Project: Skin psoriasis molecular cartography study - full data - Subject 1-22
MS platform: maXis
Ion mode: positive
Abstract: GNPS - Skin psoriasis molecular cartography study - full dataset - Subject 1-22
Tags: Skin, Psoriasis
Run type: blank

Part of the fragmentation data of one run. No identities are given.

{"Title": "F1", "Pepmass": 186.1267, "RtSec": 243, "mz": [89.043, 99.063, 127.092, 143.077, 145.104, 146.103, 163.113, 181.123, 182.124, 186.129], "intensity": [57, 131, 101, 44, 159, 77, 999, 221, 140, 656]}

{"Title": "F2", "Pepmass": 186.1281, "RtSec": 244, "mz": [85.099, 99.059, 127.094, 128.098, 145.104, 163.114, 164.116, 181.125, 181.951, 186.132], "intensity": [43, 47, 172, 62, 145, 999, 140, 450, 102, 521]}

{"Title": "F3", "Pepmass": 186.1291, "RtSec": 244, "mz": [95.021, 107.055, 120.052, 127.092, 145.104, 163.114, 164.117, 181.124, 181.952, 186.132], "intensity": [43, 56, 43, 82, 185, 999, 91, 340, 44, 786]}

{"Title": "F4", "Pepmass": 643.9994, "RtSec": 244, "mz": [181.010, 241.051, 311.998, 318.052, 331.900, 405.098, 499.288, 545.773, 551.014, 606.977], "intensity": [666, 876, 718, 999, 841, 876, 789, 701, 876, 946]}

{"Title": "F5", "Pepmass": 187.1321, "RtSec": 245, "mz": [76.028, 95.014, 99.062, 127.092, 149.965, 163.113, 164.117, 181.125, 182.127, 187.133], "intensity": [57, 120, 128, 138, 65, 999, 190, 401, 110, 314]}

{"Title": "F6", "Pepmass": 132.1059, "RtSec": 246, "mz": [86.094, 132.102], "intensity": [154, 999]}

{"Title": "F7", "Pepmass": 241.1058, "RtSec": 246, "mz": [137.136, 188.920, 238.998, 241.106], "intensity": [158, 253, 81, 999]}

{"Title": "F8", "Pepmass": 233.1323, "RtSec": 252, "mz": [86.097, 106.072, 117.068, 136.012, 178.070, 190.950, 192.101, 217.101, 229.989, 233.134], "intensity": [165, 74, 139, 75, 87, 78, 96, 129, 76, 999]}

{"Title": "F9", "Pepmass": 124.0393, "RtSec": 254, "mz": [107.057, 124.039], "intensity": [259, 999]}

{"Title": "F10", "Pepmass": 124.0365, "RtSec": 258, "mz": [123.068, 124.036, 124.085], "intensity": [138, 478, 999]}

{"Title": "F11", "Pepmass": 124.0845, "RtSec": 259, "mz": [106.025, 113.033, 113.966, 120.985, 124.086], "intensity": [156, 312, 189, 210, 999]}

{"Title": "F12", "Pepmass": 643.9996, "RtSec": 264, "mz": [215.018, 269.037, 311.142, 313.100, 355.859, 562.876, 563.965, 574.966, 625.020, 644.009], "intensity": [119, 90, 63, 77, 75, 63, 111, 120, 70, 999]}

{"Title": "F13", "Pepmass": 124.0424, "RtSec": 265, "mz": [124.090, 124.174], "intensity": [999, 55]}

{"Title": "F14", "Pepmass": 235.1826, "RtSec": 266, "mz": [86.098, 125.034, 166.939, 189.085, 195.045, 207.050, 217.118, 229.998, 235.180], "intensity": [206, 84, 44, 28, 44, 21, 13, 34, 999]}

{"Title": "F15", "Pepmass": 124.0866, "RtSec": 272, "mz": [124.038, 124.088], "intensity": [531, 999]}

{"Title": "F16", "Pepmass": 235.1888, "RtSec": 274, "mz": [86.097, 192.893, 200.977, 210.961, 212.963, 218.107], "intensity": [999, 436, 63, 270, 235, 270]}

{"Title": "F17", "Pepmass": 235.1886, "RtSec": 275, "mz": [86.097, 117.996, 124.073, 155.067, 161.895, 177.097, 217.959, 218.007, 229.977], "intensity": [999, 261, 230, 248, 111, 49, 217, 332, 274]}

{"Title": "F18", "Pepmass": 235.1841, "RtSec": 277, "mz": [86.097, 99.988, 117.995, 122.094, 157.091, 179.073, 191.949, 200.102, 230.994], "intensity": [999, 234, 294, 277, 259, 182, 121, 320, 437]}

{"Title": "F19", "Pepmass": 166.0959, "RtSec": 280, "mz": [85.042, 106.027, 124.083, 125.114, 125.984, 143.991, 162.007, 166.096], "intensity": [219, 382, 122, 49, 430, 235, 130, 999]}

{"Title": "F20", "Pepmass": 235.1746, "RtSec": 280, "mz": [85.998, 86.096, 87.099, 105.038, 125.028, 175.159, 229.992], "intensity": [472, 999, 582, 713, 560, 812, 670]}

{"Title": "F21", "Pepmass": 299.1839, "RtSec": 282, "mz": [81.013, 124.037, 225.106, 257.252, 290.919], "intensity": [89, 390, 233, 999, 547]}

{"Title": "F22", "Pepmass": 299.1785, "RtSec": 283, "mz": [125.029, 126.042, 210.859, 251.050, 257.252, 275.262, 279.238, 283.260, 297.170, 299.181], "intensity": [94, 111, 131, 121, 72, 70, 176, 57, 131, 999]}

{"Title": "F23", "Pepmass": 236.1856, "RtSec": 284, "mz": [86.098, 189.048, 194.992], "intensity": [881, 752, 999]}

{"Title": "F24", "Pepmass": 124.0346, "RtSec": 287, "mz": [123.003, 123.060, 123.095, 124.036, 124.086], "intensity": [62, 101, 111, 382, 999]}

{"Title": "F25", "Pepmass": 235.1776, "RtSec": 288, "mz": [86.094, 188.102, 235.180], "intensity": [136, 75, 999]}

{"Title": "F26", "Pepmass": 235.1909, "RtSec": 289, "mz": [86.096, 87.098, 125.032, 166.090, 193.948, 193.994, 210.958, 211.939, 218.108, 231.005], "intensity": [872, 645, 999, 318, 218, 336, 636, 609, 354, 772]}

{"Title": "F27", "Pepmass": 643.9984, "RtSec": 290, "mz": [302.131, 306.059, 335.244, 416.850, 522.882, 543.022, 573.990, 596.011, 611.003, 641.072], "intensity": [848, 867, 829, 999, 923, 810, 867, 867, 980, 867]}

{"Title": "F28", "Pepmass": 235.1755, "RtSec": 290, "mz": [86.098, 87.096, 220.048, 235.178], "intensity": [223, 132, 76, 999]}

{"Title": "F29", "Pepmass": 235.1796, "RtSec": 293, "mz": [86.097, 125.025, 170.958, 178.964, 229.006, 235.177], "intensity": [188, 51, 104, 34, 48, 999]}

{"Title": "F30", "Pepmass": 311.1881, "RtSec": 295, "mz": [210.122, 217.124, 219.103, 237.113, 238.115, 250.943, 253.258, 255.125, 293.180, 311.184], "intensity": [172, 202, 179, 999, 252, 198, 225, 282, 229, 682]}

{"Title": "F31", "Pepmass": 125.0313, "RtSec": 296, "mz": [84.960, 102.971], "intensity": [999, 737]}

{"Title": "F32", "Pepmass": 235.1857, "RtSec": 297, "mz": [86.097, 112.051, 158.927, 181.917, 192.941, 212.949, 218.116, 230.002, 235.185], "intensity": [309, 90, 89, 79, 26, 60, 69, 96, 999]}

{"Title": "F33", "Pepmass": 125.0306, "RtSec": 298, "mz": [84.959, 85.107, 97.027, 102.969, 125.032], "intensity": [128, 223, 117, 999, 914]}

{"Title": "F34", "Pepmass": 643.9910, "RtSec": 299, "mz": [161.000, 167.020, 175.134, 266.925, 292.004, 370.761, 484.882, 564.313, 599.982, 600.021], "intensity": [888, 983, 999, 492, 952, 587, 888, 460, 762, 571]}

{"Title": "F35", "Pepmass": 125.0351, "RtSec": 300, "mz": [84.959], "intensity": [999]}

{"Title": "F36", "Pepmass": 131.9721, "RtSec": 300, "mz": [86.097, 87.099, 118.033], "intensity": [999, 545, 347]}

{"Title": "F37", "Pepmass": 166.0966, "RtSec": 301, "mz": [102.971, 147.044, 153.018, 162.009, 166.100], "intensity": [170, 97, 88, 77, 999]}

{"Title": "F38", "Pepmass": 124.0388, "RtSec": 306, "mz": [123.049, 123.092, 123.117, 124.039, 124.086], "intensity": [114, 125, 125, 262, 999]}

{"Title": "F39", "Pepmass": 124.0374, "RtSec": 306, "mz": [82.024, 124.037], "intensity": [269, 999]}

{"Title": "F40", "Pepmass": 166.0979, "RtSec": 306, "mz": [124.083, 143.995, 151.015, 162.007, 166.099], "intensity": [42, 184, 169, 86, 999]}

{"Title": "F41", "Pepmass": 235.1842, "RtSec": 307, "mz": [86.096, 125.034, 131.111, 211.940, 229.994, 235.182], "intensity": [144, 107, 64, 60, 53, 999]}

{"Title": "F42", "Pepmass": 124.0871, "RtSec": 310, "mz": [123.669, 124.037, 124.089], "intensity": [77, 311, 999]}

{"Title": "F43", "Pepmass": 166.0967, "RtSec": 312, "mz": [84.960, 103.024, 124.084, 125.070, 133.968, 143.993, 162.007, 166.095], "intensity": [153, 74, 524, 117, 110, 153, 194, 999]}

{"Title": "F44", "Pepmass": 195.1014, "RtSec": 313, "mz": [167.067, 190.980, 195.099], "intensity": [449, 77, 999]}

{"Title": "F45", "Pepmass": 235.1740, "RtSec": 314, "mz": [86.096, 87.977, 125.030, 157.029, 176.022, 222.092], "intensity": [999, 266, 297, 181, 213, 297]}

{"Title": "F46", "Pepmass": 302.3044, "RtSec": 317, "mz": [167.063, 175.101, 176.057, 241.020, 270.288, 280.967, 283.147, 285.291, 302.308], "intensity": [75, 201, 144, 192, 149, 112, 66, 98, 999]}

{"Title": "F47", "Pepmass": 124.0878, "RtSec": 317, "mz": [123.088, 124.035, 124.088, 124.440], "intensity": [233, 605, 999, 51]}

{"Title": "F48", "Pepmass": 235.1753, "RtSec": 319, "mz": [86.096, 103.075, 124.036, 181.036, 194.983], "intensity": [999, 286, 333, 216, 321]}

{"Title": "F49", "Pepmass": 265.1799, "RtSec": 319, "mz": [115.071, 212.141, 249.138, 259.054], "intensity": [799, 999, 173, 546]}

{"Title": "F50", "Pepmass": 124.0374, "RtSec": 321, "mz": [123.040, 123.088, 124.036, 124.086], "intensity": [131, 125, 494, 999]}

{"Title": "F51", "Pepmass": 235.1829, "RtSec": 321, "mz": [86.097, 199.072, 235.183], "intensity": [180, 47, 999]}

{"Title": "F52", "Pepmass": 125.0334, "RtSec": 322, "mz": [84.961, 120.978, 125.031], "intensity": [274, 424, 999]}

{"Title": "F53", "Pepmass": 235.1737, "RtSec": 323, "mz": [86.095, 181.113, 198.187, 210.958, 211.935, 217.108, 235.176], "intensity": [76, 126, 90, 86, 49, 105, 999]}

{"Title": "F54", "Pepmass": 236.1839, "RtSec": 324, "mz": [86.101, 124.084, 179.110, 193.045, 193.939, 218.043, 218.186, 236.181], "intensity": [973, 414, 741, 370, 379, 448, 448, 999]}

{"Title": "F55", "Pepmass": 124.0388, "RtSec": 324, "mz": [123.076, 124.036, 124.086], "intensity": [170, 787, 999]}

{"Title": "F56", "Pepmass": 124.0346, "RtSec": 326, "mz": [123.080, 123.115, 124.039, 124.089], "intensity": [109, 102, 292, 999]}

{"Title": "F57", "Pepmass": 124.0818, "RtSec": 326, "mz": [123.088, 124.035, 124.087], "intensity": [128, 352, 999]}

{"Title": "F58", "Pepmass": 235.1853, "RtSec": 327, "mz": [86.096, 113.073, 170.956, 173.009, 188.961, 218.106, 221.127], "intensity": [999, 398, 229, 178, 220, 93, 224]}

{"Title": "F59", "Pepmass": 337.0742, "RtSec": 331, "mz": [89.919, 181.111, 221.145, 233.069, 258.093, 317.282, 337.074], "intensity": [43, 70, 89, 188, 109, 95, 999]}

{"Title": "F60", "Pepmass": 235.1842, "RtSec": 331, "mz": [86.095, 87.098, 125.031, 192.954, 194.979, 212.994, 235.180], "intensity": [457, 90, 114, 51, 90, 68, 999]}

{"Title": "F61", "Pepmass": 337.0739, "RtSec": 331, "mz": [209.071, 225.094, 230.071, 234.932, 259.025, 272.994, 273.910, 295.182, 313.197, 337.076], "intensity": [146, 118, 111, 271, 109, 100, 158, 95, 116, 999]}

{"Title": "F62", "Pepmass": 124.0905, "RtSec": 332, "mz": [123.118, 124.035, 124.088], "intensity": [107, 559, 999]}

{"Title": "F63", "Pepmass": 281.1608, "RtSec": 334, "mz": [191.090, 219.172, 220.186, 243.028, 247.239, 263.130, 276.078], "intensity": [65, 999, 408, 301, 242, 101, 278]}

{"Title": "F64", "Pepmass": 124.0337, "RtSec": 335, "mz": [123.058, 123.095, 124.036, 124.088, 124.160], "intensity": [37, 96, 193, 999, 24]}

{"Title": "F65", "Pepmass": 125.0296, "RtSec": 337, "mz": [84.957], "intensity": [999]}

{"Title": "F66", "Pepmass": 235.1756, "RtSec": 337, "mz": [86.094, 177.051, 192.950, 232.055], "intensity": [781, 546, 999, 515]}

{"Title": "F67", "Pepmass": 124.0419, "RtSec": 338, "mz": [123.090, 124.035, 124.086], "intensity": [100, 304, 999]}

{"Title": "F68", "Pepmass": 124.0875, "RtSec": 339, "mz": [85.636, 124.088], "intensity": [27, 999]}

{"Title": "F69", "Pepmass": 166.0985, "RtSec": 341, "mz": [82.025, 84.964, 102.972, 120.078, 124.083, 125.986, 143.996, 162.006, 166.095], "intensity": [237, 54, 161, 42, 308, 175, 155, 330, 999]}

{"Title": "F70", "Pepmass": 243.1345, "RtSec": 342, "mz": [167.101, 227.195, 237.007, 239.767, 243.135], "intensity": [141, 103, 185, 79, 999]}

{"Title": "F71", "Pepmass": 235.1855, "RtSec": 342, "mz": [86.098, 176.060, 209.110, 212.934, 212.960, 212.988, 217.961], "intensity": [999, 173, 104, 194, 680, 354, 201]}

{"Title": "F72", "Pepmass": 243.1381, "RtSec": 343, "mz": [197.087, 237.188, 243.135], "intensity": [185, 174, 999]}

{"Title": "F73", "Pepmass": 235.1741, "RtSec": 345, "mz": [86.094, 125.034, 152.099, 154.202, 168.037, 194.049, 229.993], "intensity": [999, 401, 108, 419, 251, 281, 251]}

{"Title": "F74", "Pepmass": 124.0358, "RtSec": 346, "mz": [107.059], "intensity": [999]}

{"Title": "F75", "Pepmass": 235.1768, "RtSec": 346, "mz": [86.096, 125.029, 192.944, 194.122, 194.980, 210.963, 218.920, 231.931], "intensity": [999, 112, 265, 84, 503, 210, 440, 244]}

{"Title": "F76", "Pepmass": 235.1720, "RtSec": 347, "mz": [86.096, 88.041, 125.032, 176.118, 178.100, 179.092, 190.060, 200.995, 217.126, 229.986], "intensity": [248, 331, 999, 324, 356, 305, 293, 356, 337, 420]}

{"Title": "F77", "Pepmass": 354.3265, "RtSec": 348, "mz": [95.022, 101.047, 113.028, 127.103, 296.287, 299.275, 330.946, 331.308, 332.304, 349.308], "intensity": [454, 357, 370, 422, 389, 480, 337, 999, 720, 357]}

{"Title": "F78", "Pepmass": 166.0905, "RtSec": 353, "mz": [84.955, 123.057, 124.086, 125.072, 143.996, 150.020], "intensity": [758, 529, 866, 445, 999, 962]}

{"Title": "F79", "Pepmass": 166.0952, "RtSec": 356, "mz": [120.979, 124.087, 125.082, 162.006, 166.099], "intensity": [221, 267, 195, 423, 999]}

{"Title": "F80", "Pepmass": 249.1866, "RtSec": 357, "mz": [132.902, 190.054, 193.120, 195.132, 206.085, 213.191], "intensity": [437, 500, 524, 999, 737, 549]}

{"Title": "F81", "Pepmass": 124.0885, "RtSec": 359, "mz": [83.061, 124.087], "intensity": [115, 999]}

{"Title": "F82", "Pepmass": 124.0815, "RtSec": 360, "mz": [124.036, 124.088], "intensity": [351, 999]}

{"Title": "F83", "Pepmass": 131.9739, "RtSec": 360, "mz": [86.096, 90.903], "intensity": [999, 666]}

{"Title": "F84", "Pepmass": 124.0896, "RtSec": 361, "mz": [107.057, 124.087], "intensity": [80, 999]}

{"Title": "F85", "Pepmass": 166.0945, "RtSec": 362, "mz": [81.069, 82.027, 107.083, 108.060, 124.086, 125.074, 125.985, 162.007, 166.096], "intensity": [94, 109, 63, 151, 212, 89, 108, 120, 999]}

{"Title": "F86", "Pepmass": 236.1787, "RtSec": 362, "mz": [86.095, 87.103, 142.067, 176.971, 193.951, 194.988, 195.149], "intensity": [999, 314, 115, 141, 333, 346, 237]}

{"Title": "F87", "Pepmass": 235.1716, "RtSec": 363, "mz": [86.095, 192.951, 204.973, 215.942], "intensity": [999, 140, 66, 88]}

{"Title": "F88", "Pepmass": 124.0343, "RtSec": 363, "mz": [123.088, 124.037, 124.087], "intensity": [52, 229, 999]}

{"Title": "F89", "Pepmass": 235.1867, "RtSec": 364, "mz": [86.097, 165.130, 201.031], "intensity": [999, 519, 413]}

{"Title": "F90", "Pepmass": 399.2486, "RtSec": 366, "mz": [143.007, 199.071, 243.105, 243.925, 296.299, 299.158, 300.167, 308.137, 379.309, 399.245], "intensity": [181, 711, 333, 162, 556, 999, 323, 168, 200, 944]}

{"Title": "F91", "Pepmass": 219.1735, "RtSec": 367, "mz": [161.091, 183.142, 201.155, 213.006, 219.171], "intensity": [173, 165, 149, 107, 999]}

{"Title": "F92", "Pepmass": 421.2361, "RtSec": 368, "mz": [180.982, 184.008, 214.083, 236.931, 282.923, 313.934, 364.898, 379.992, 419.246, 421.232], "intensity": [133, 105, 120, 87, 85, 101, 101, 83, 94, 999]}

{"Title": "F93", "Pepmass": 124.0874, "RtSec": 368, "mz": [83.090, 124.087], "intensity": [21, 999]}

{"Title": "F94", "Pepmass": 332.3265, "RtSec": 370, "mz": [160.019, 184.980, 190.098, 194.989, 216.959, 217.102, 289.036, 299.015, 315.246, 332.329], "intensity": [92, 94, 132, 94, 116, 159, 92, 100, 100, 999]}

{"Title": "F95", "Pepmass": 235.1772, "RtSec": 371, "mz": [86.095, 87.102, 95.086, 125.033, 152.931, 163.888, 235.180], "intensity": [234, 90, 113, 84, 62, 27, 999]}

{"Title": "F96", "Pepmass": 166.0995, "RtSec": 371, "mz": [124.088, 125.064, 126.067, 144.000, 166.096], "intensity": [169, 115, 160, 143, 999]}

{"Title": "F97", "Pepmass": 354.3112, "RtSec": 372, "mz": [149.081, 225.180, 250.995, 310.015, 313.284, 314.305, 331.299, 332.306, 333.325, 349.310], "intensity": [212, 122, 137, 200, 128, 134, 999, 459, 150, 128]}

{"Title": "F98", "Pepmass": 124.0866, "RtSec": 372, "mz": [123.061, 123.092, 124.037, 124.087], "intensity": [41, 118, 168, 999]}

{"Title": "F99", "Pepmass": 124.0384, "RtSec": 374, "mz": [123.090, 124.042, 124.085], "intensity": [72, 247, 999]}

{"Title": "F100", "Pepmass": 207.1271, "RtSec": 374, "mz": [144.000, 147.840, 165.113, 207.127], "intensity": [244, 83, 603, 999]}
